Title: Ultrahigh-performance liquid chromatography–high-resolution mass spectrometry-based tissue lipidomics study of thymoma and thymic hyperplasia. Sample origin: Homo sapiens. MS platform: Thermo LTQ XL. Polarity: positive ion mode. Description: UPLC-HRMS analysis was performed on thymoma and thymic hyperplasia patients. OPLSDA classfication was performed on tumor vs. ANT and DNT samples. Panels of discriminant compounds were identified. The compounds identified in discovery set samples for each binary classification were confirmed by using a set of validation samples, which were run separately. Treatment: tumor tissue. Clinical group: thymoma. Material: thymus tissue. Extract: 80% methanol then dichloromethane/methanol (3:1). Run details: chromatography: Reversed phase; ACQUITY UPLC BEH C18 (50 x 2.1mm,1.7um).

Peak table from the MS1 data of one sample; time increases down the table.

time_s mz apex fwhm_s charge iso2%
636 384.338 2.5e4 8 - -
636 787.581 2.0e4 14 - -
636 746.629 1.9e4 9 - -
637 237.092 3.8e4 34 - -
637 704.560 3.1e4 11 1 -
638 824.651 1.1e5 13 1 14
638 786.674 2.4e4 10 - -
639 755.579 1.1e5 13 1 -
639 732.590 4.0e4 14 1 -
640 780.592 3.8e4 12 - -
640 754.590 2.0e4 8 - -
640 588.531 1.7e4 10 - -
641 760.565 1.7e4 9 - -
643 762.655 2.6e4 3 - -
643 762.674 2.2e4 4 1 -
644 796.637 3.7e4 18 1 -
644 768.573 2.1e4 10 - -
644 842.589 2.1e4 37 - -
644 762.511 1.5e4 9 - -
645 763.564 3.2e4 11 - -
645 758.606 3.0e4 17 - -
645 429.464 1.9e4 16 - -
645 752.530 1.9e4 8 - -
645 763.583 3.7e4 12 - -
645 814.575 2.0e4 49 - -
645 338.331 2.0e4 36 - -
645 788.741 1.8e4 7 - -
645 190.653 1.8e4 14 - -
645 781.594 1.8e4 16 - -
646 800.553 2.5e4 12 - -
647 762.549 3.2e4 10 - -
647 788.360 1.6e4 12 - -
648 762.541 2.8e4 13 - -
649 766.574 6.9e4 14 1 -
649 198.164 4.6e4 15 - -
649 826.629 3.8e4 13 1 -
649 200.037 2.7e4 6 - -
650 762.560 3.5e4 20 - -
650 663.574 3.4e4 14 - -
650 746.569 2.1e4 6 - -
650 752.597 1.7e4 27 - -
650 789.501 1.6e4 6 - -
650 705.551 1.5e4 13 - -
651 762.640 7.5e4 12 1 -
651 762.575 5.4e4 8 - -
651 200.032 3.3e4 12 - -
651 798.605 1.7e4 8 - -
652 759.674 2.2e4 12 - -
652 760.613 2.0e4 13 - -
652 759.608 1.9e4 14 - -
652 800.125 1.8e4 15 - -
653 789.574 5.1e4 14 - -
653 788.727 4.2e4 18 - -
653 789.469 1.8e4 12 3 -
653 752.528 1.8e4 20 - -
654 789.582 1.0e5 20 - -
655 788.505 4.1e4 20 1 -
655 814.596 2.0e4 9 - -
656 789.523 2.4e4 22 - -
656 788.362 2.3e4 18 3 -
656 788.869 2.1e4 16 - -
656 800.108 1.9e4 18 - -
657 789.703 4.3e4 16 - -
657 788.940 2.0e4 17 2 -
658 789.667 9.1e4 13 1 -
658 826.570 8.6e4 22 - -
658 197.157 5.1e4 27 - -
658 813.693 3.0e4 14 - -
658 789.488 2.5e4 11 - -
658 197.407 2.4e4 29 - -
658 788.830 2.3e4 15 - -
658 788.296 2.3e4 22 2 -
658 789.728 2.3e4 25 - -
658 789.745 2.3e4 14 - -
658 788.386 2.0e4 20 2 -
658 789.770 1.9e4 8 1 -
658 789.762 1.8e4 23 - -
658 788.371 1.7e4 13 2 -
658 197.282 1.6e4 17 - -
658 788.934 1.5e4 10 3 -
658 791.194 1.5e4 15 - -
659 789.565 6.2e4 14 - -
659 788.413 2.1e4 21 3 -
659 788.346 1.9e4 9 2 -
659 777.564 1.8e4 15 - -
659 799.609 1.8e4 17 - -
659 789.823 1.7e4 15 - -
659 618.457 1.6e4 8 - -
659 655.538 1.5e4 16 - -
660 788.694 8.0e4 21 1 -
660 788.513 6.7e4 13 1 -
660 791.643 4.3e4 13 - -
660 788.446 3.0e4 18 3 -
660 788.480 2.9e4 23 2 -
660 789.736 2.8e4 12 1 -
660 788.394 2.1e4 17 3 -
660 780.593 2.1e4 17 - -
660 811.721 1.8e4 7 - -
660 788.266 1.6e4 7 1 -
660 788.716 5.5e4 14 1 -
